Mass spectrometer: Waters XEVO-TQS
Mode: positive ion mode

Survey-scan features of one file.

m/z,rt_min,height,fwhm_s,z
619.911,12.75,1.1e7,9,-
604.546,12.75,1.0e7,7,-
619.975,12.77,1.3e7,11,-
604.354,12.77,1.2e7,14,-
620.551,12.77,1.2e7,8,-
206.299,12.77,1.1e7,10,-
163.203,12.77,1.1e7,28,-
256.246,12.77,1.1e7,11,-
620.167,12.78,1.5e7,12,-
620.295,12.80,1.3e7,10,-
705.697,12.80,9.5e6,15,-
620.103,12.82,1.4e7,10,-
97.242,12.82,1.4e7,147,-
218.850,12.82,1.2e7,45,-
604.482,12.82,1.0e7,18,-
106.849,12.82,1.0e7,30,-
542.381,12.82,9.4e6,11,-
195.349,12.83,1.3e7,40,-
118.312,12.83,1.1e7,7,-
163.267,12.83,1.1e7,9,-
109.154,12.83,1.0e7,7,-
107.297,12.83,9.2e6,5,-
96.666,12.85,9.9e6,6,-
176.715,12.85,9.5e6,11,-
83.281,12.87,1.2e7,24,-
94.617,12.87,1.0e7,7,-
121.642,12.87,9.1e6,8,-
542.253,12.88,1.1e7,16,-
705.633,12.88,1.0e7,8,-
777.974,12.88,9.8e6,11,-
125.164,12.88,9.7e6,5,-
122.667,12.90,1.3e7,139,-
256.310,12.90,9.9e6,15,-
113.829,12.92,1.3e7,19,-
660.435,12.92,1.0e7,24,-
136.371,12.92,1.0e7,16,-
130.351,12.92,9.8e6,9,-
162.819,12.92,9.1e6,6,-
163.139,12.93,1.1e7,18,-
778.870,12.93,1.0e7,10,-
604.162,12.93,1.0e7,10,-
158.464,12.95,1.3e7,203,-
194.197,12.95,1.1e7,8,-
395.125,12.95,8.7e6,4,-
85.331,12.97,1.3e7,21,-
218.786,12.98,1.1e7,15,-
135.154,12.98,1.0e7,31,-
542.125,12.98,1.0e7,10,-
135.026,12.98,9.7e6,13,-
80.912,13.00,1.2e7,29,-
604.226,13.00,1.2e7,16,-
395.061,13.00,1.0e7,42,-
149.883,13.02,1.2e7,12,-
150.075,13.02,1.1e7,7,-
135.218,13.02,9.6e6,10,-
276.672,13.02,9.1e6,13,-
81.104,13.03,1.5e7,23,-
82.769,13.03,1.1e7,34,-
150.203,13.03,1.1e7,13,-
703.905,13.03,1.0e7,10,-
395.381,13.03,9.2e6,10,-
82.833,13.05,1.5e7,62,-
107.169,13.05,1.2e7,54,-
121.258,13.05,1.2e7,25,-
176.779,13.05,9.7e6,11,-
542.445,13.05,9.4e6,9,-
57.344,13.05,9.2e6,11,-
282.050,13.07,1.2e7,28,-
149.947,13.07,1.0e7,86,-
79.951,13.07,9.5e6,10,-
219.362,13.07,9.4e6,11,-
165.700,13.08,1.0e7,7,-
147.386,13.08,9.5e6,13,-
688.220,13.08,9.4e6,13,-
224.997,13.08,8.9e6,8,-
435.013,13.10,1.1e7,34,-
394.997,13.10,9.3e6,11,-
293.128,13.10,9.0e6,6,-
660.371,13.12,1.1e7,12,-
118.248,13.12,1.1e7,13,-
163.075,13.12,9.9e6,10,-
177.035,13.13,1.4e7,106,-
660.243,13.13,1.1e7,13,-
277.568,13.13,1.0e7,10,-
132.529,13.13,9.3e6,8,-
703.905,13.13,9.2e6,8,-
135.667,13.15,1.3e7,9,-
162.883,13.15,1.1e7,16,-
281.922,13.15,1.1e7,23,-
213.727,13.15,1.0e7,14,-
660.307,13.15,9.2e6,14,-
144.440,13.15,8.6e6,8,-
158.400,13.17,1.8e7,245,-
205.787,13.17,1.1e7,40,-
106.913,13.17,1.0e7,42,-
225.061,13.17,9.5e6,10,-
604.418,13.17,9.5e6,10,-
149.883,13.18,1.1e7,11,-
150.011,13.18,1.1e7,129,-
395.253,13.20,1.1e7,16,-
604.354,13.20,1.0e7,28,-
56.639,13.22,1.2e7,55,-
83.281,13.22,1.0e7,10,-
194.837,13.23,9.5e6,16,-
534.250,13.25,1.1e7,9,-
157.568,13.27,1.6e7,258,-
150.075,13.27,1.2e7,27,-
82.833,13.27,1.0e7,23,-
117.736,13.27,1.0e7,7,-
176.715,13.27,9.1e6,17,-
534.058,13.28,1.3e7,12,-
534.314,13.28,1.2e7,9,-
534.378,13.28,1.1e7,10,-
533.994,13.28,1.1e7,8,-
149.819,13.28,1.0e7,13,-
282.114,13.28,1.0e7,14,-
194.325,13.28,1.0e7,9,-
225.189,13.28,8.9e6,10,-
117.800,13.28,8.8e6,6,-
660.435,13.28,8.7e6,12,-
315.987,13.30,1.1e7,28,-
117.992,13.30,1.1e7,28,-
534.122,13.30,1.1e7,10,-
534.442,13.30,1.0e7,7,-
279.553,13.30,1.0e7,9,-
224.933,13.30,9.9e6,12,-
180.429,13.33,1.1e7,35,-
293.064,13.33,9.7e6,6,-
163.267,13.33,8.7e6,9,-
83.153,13.35,9.8e6,16,-
151.420,13.35,9.8e6,17,-
255.925,13.35,8.5e6,9,-
282.050,13.35,8.4e6,6,-
256.182,13.37,1.2e7,10,-
705.377,13.37,1.1e7,11,-
435.525,13.37,9.8e6,27,-
163.075,13.38,1.0e7,17,-
113.701,13.38,9.6e6,10,-
108.898,13.38,9.1e6,10,-
281.986,13.38,9.1e6,8,-
82.705,13.40,1.1e7,17,-
194.005,13.40,1.0e7,42,-
135.603,13.40,9.7e6,9,-
80.848,13.40,9.3e6,5,-
219.362,13.42,1.2e7,7,-
106.849,13.42,1.0e7,16,-
193.941,13.42,8.7e6,12,-
179.660,13.42,8.3e6,9,-
205.659,13.43,1.2e7,13,-
705.633,13.43,1.1e7,16,-
688.348,13.43,1.0e7,34,-
778.806,13.43,1.0e7,13,-
122.410,13.43,9.4e6,5,-
316.563,13.43,9.3e6,4,-
631.882,13.43,9.2e6,11,-
435.654,13.45,9.9e6,10,-
135.667,13.47,1.1e7,32,-
224.997,13.47,1.0e7,9,-
179.276,13.47,8.7e6,12,-
129.583,13.47,8.6e6,13,-
135.090,13.47,8.0e6,8,-
136.371,13.48,1.0e7,8,-
149.883,13.48,8.8e6,5,-
178.828,13.48,8.3e6,11,-
97.307,13.50,1.1e7,21,-
83.281,13.50,1.0e7,17,-
150.267,13.50,1.0e7,8,-
96.666,13.50,9.0e6,16,-
83.025,13.52,1.3e7,18,-
94.809,13.52,1.1e7,71,-
435.589,13.52,1.0e7,14,-
118.312,13.52,8.4e6,7,-
57.344,13.53,1.1e7,7,-
80.976,13.53,1.1e7,14,-
195.413,13.53,9.7e6,9,-
80.848,13.53,9.3e6,14,-
194.261,13.55,9.7e6,29,-
80.912,13.55,8.0e6,5,-
121.770,13.57,1.5e7,279,-
204.506,13.57,1.2e7,11,-
194.325,13.57,1.2e7,9,-
101.149,13.57,1.1e7,15,-
101.085,13.57,8.8e6,16,-
81.168,13.58,1.1e7,23,-
225.189,13.58,9.7e6,21,-
395.253,13.58,9.0e6,6,-
218.786,13.58,9.0e6,10,-
84.754,13.60,1.3e7,19,-
239.085,13.60,1.0e7,15,-
219.170,13.60,9.7e6,48,-
113.701,13.60,9.5e6,9,-
122.603,13.60,8.9e6,12,-
542.445,13.60,8.1e6,5,-
82.961,13.62,9.9e6,14,-
176.715,13.62,9.7e6,25,-
166.085,13.63,1.6e7,302,-
194.069,13.63,1.1e7,44,-
194.389,13.63,9.3e6,8,-
118.184,13.65,1.3e7,52,-
705.377,13.65,1.1e7,11,-
123.371,13.65,1.1e7,134,-
281.986,13.65,9.8e6,10,-
83.217,13.65,9.3e6,15,-
214.624,13.65,9.2e6,7,-
660.307,13.65,9.0e6,8,-
282.307,13.65,8.8e6,11,-
435.525,13.67,1.0e7,7,-
225.125,13.67,9.8e6,18,-
587.708,13.67,9.3e6,26,-
316.050,13.68,9.9e6,12,-
83.153,13.68,9.5e6,6,-
165.316,13.70,1.3e7,13,-
117.864,13.70,1.2e7,44,-
117.928,13.70,1.2e7,42,-
688.540,13.70,1.0e7,19,-
688.220,13.70,9.5e6,5,-
122.346,13.72,1.4e7,258,-
164.996,13.72,1.3e7,24,-
688.348,13.72,1.1e7,6,-
177.355,13.72,1.0e7,27,-
383.472,13.73,1.8e7,18,-
383.088,13.73,1.7e7,20,-
165.252,13.73,1.6e7,19,-
165.124,13.73,1.6e7,26,-
383.536,13.73,1.5e7,16,-
165.893,13.73,1.5e7,262,-
165.060,13.73,1.4e7,21,-
382.768,13.73,1.4e7,11,-
270.589,13.73,1.4e7,17,-
271.677,13.73,1.3e7,13,-
164.932,13.73,1.3e7,18,-
176.907,13.73,1.2e7,176,-
176.779,13.73,1.2e7,47,-
282.114,13.73,1.0e7,12,-
272.254,13.73,9.2e6,7,-
383.344,13.75,1.9e7,19,-
271.613,13.75,1.8e7,17,-
165.188,13.75,1.4e7,26,-
164.868,13.75,1.4e7,23,-
205.659,13.75,1.1e7,8,-
164.612,13.75,1.0e7,8,-
165.380,13.75,1.0e7,8,-
383.664,13.75,1.0e7,7,-
271.869,13.75,9.7e6,9,-
271.933,13.75,9.6e6,10,-
271.805,13.75,9.5e6,7,-
272.061,13.75,9.1e6,7,-
383.024,13.77,1.9e7,18,-
382.896,13.77,1.8e7,17,-
383.280,13.77,1.8e7,19,-
383.600,13.77,1.3e7,9,-
117.800,13.77,1.1e7,24,-
107.169,13.77,1.1e7,157,-
118.248,13.77,1.1e7,23,-
272.126,13.77,1.0e7,9,-
271.997,13.77,1.0e7,6,-
277.568,13.77,9.9e6,17,-
136.371,13.77,9.8e6,9,-
121.386,13.79,1.4e7,18,-
382.832,13.79,1.4e7,15,-
164.804,13.79,1.3e7,20,-
164.740,13.79,1.3e7,11,-
56.639,13.79,1.2e7,79,-
176.843,13.79,1.2e7,105,-
57.344,13.79,1.0e7,18,-
219.106,13.79,9.6e6,53,-
316.307,13.79,9.5e6,11,-
117.671,13.79,8.7e6,6,-
120.745,13.80,1.9e7,31,-
120.681,13.80,1.9e7,28,-
121.322,13.80,1.8e7,38,-
120.617,13.80,1.5e7,24,-
117.992,13.80,1.3e7,36,-
132.529,13.80,1.0e7,11,-
129.583,13.80,1.0e7,12,-
272.190,13.80,1.0e7,9,-
118.312,13.80,1.0e7,25,-
435.077,13.80,9.9e6,9,-
271.741,13.82,1.2e7,9,-
117.736,13.82,1.1e7,16,-
120.553,13.82,1.0e7,14,-
83.153,13.85,8.2e6,6,-
176.651,13.85,7.9e6,5,-
218.978,13.87,1.0e7,39,-
179.660,13.87,9.6e6,11,-
688.156,13.87,9.2e6,17,-
150.139,13.87,8.6e6,11,-
94.937,13.89,1.3e7,25,-
84.882,13.89,1.2e7,19,-
114.405,13.89,9.3e6,7,-
213.855,13.90,1.1e7,58,-
84.754,13.90,1.1e7,29,-
282.050,13.90,1.0e7,25,-
100.957,13.92,1.1e7,11,-
136.371,13.92,9.9e6,8,-
631.882,13.92,8.9e6,8,-
393.268,13.94,1.2e7,95,-
106.913,13.94,1.1e7,32,-
83.025,13.94,1.1e7,28,-
205.787,13.94,9.8e6,10,-
194.325,13.95,1.2e7,22,-
96.794,13.95,1.1e7,24,-
101.149,13.95,9.2e6,14,-
80.976,13.95,9.1e6,10,-
149.691,13.95,8.7e6,9,-
239.149,13.97,1.1e7,17,-
435.397,13.97,1.0e7,14,-
239.277,13.97,9.0e6,12,-
85.267,13.99,1.3e7,107,-
96.986,13.99,1.2e7,208,-
392.884,13.99,1.1e7,27,-
113.701,13.99,1.0e7,14,-
688.604,13.99,9.7e6,16,-
106.849,14.00,1.1e7,21,-
392.948,14.00,1.0e7,50,-
238.893,14.00,9.4e6,8,-
316.243,14.00,9.1e6,12,-
393.332,14.02,1.2e7,85,-
149.755,14.02,1.1e7,8,-
238.957,14.04,1.1e7,11,-
282.371,14.05,9.0e6,8,-
219.234,14.05,8.8e6,7,-
132.529,14.05,8.6e6,5,-
688.348,14.07,1.2e7,18,-
393.525,14.07,1.2e7,62,-
101.021,14.07,9.9e6,17,-
705.377,14.07,9.5e6,10,-
778.038,14.07,9.4e6,10,-
778.102,14.09,1.1e7,38,-
435.077,14.09,1.0e7,14,-
705.441,14.09,1.0e7,16,-
239.213,14.09,9.8e6,24,-
83.281,14.09,9.0e6,8,-
213.791,14.09,7.9e6,15,-
239.085,14.10,1.1e7,23,-
393.012,14.12,1.1e7,25,-
393.140,14.12,1.1e7,134,-
107.297,14.12,9.9e6,24,-
100.829,14.12,8.5e6,6,-
194.261,14.14,1.4e7,176,-
113.701,14.14,1.1e7,19,-
194.005,14.14,1.0e7,11,-
205.723,14.14,9.9e6,29,-
778.742,14.14,9.7e6,35,-
195.413,14.14,9.7e6,13,-
122.410,14.14,9.1e6,10,-
193.876,14.14,8.6e6,9,-
113.637,14.14,8.4e6,11,-
219.298,14.14,8.4e6,7,-
195.349,14.15,1.2e7,85,-
393.076,14.15,1.1e7,55,-
150.075,14.15,1.1e7,28,-
194.773,14.15,1.1e7,23,-
101.213,14.15,9.2e6,12,-
82.833,14.15,9.2e6,41,-
118.056,14.15,8.9e6,12,-
282.050,14.15,8.6e6,10,-
194.709,14.15,8.5e6,5,-
629.834,14.17,1.0e7,25,-
393.589,14.17,9.1e6,20,-
688.412,14.19,1.1e7,18,-
193.941,14.19,1.0e7,36,-
57.344,14.19,9.5e6,5,-
166.213,14.20,1.5e7,290,-
587.580,14.20,1.3e7,234,-
122.603,14.20,8.5e6,6,-
587.772,14.22,9.3e6,16,-
705.313,14.22,9.1e6,44,-
587.068,14.24,1.9e7,303,-
130.287,14.24,1.4e7,123,-
587.644,14.24,1.2e7,208,-
95.321,14.24,8.9e6,16,-
569.206,14.24,8.0e6,7,-
96.858,14.25,1.2e7,35,-
177.355,14.25,1.0e7,22,-
393.012,14.25,9.8e6,8,-
146.489,14.25,9.3e6,13,-
96.666,14.25,8.9e6,9,-
149.755,14.25,8.7e6,5,-
165.636,14.27,9.3e6,27,-
179.020,14.27,8.3e6,11,-
239.085,14.29,9.6e6,11,-
239.277,14.29,8.4e6,8,-
219.234,14.29,8.3e6,10,-
194.837,14.30,1.0e7,80,-
218.850,14.30,9.9e6,8,-
279.553,14.30,7.5e6,8,-
165.764,14.32,1.4e7,243,-
149.883,14.32,1.1e7,37,-
101.149,14.32,1.0e7,6,-
101.021,14.32,8.8e6,8,-
180.045,14.34,1.7e7,295,-
622.215,14.34,1.1e7,23,-
94.937,14.34,1.0e7,56,-
107.233,14.34,1.0e7,66,-
277.504,14.34,1.0e7,9,-
97.307,14.34,9.4e6,37,-
622.087,14.34,9.3e6,15,-
688.028,14.34,8.5e6,6,-
622.279,14.35,1.0e7,17,-
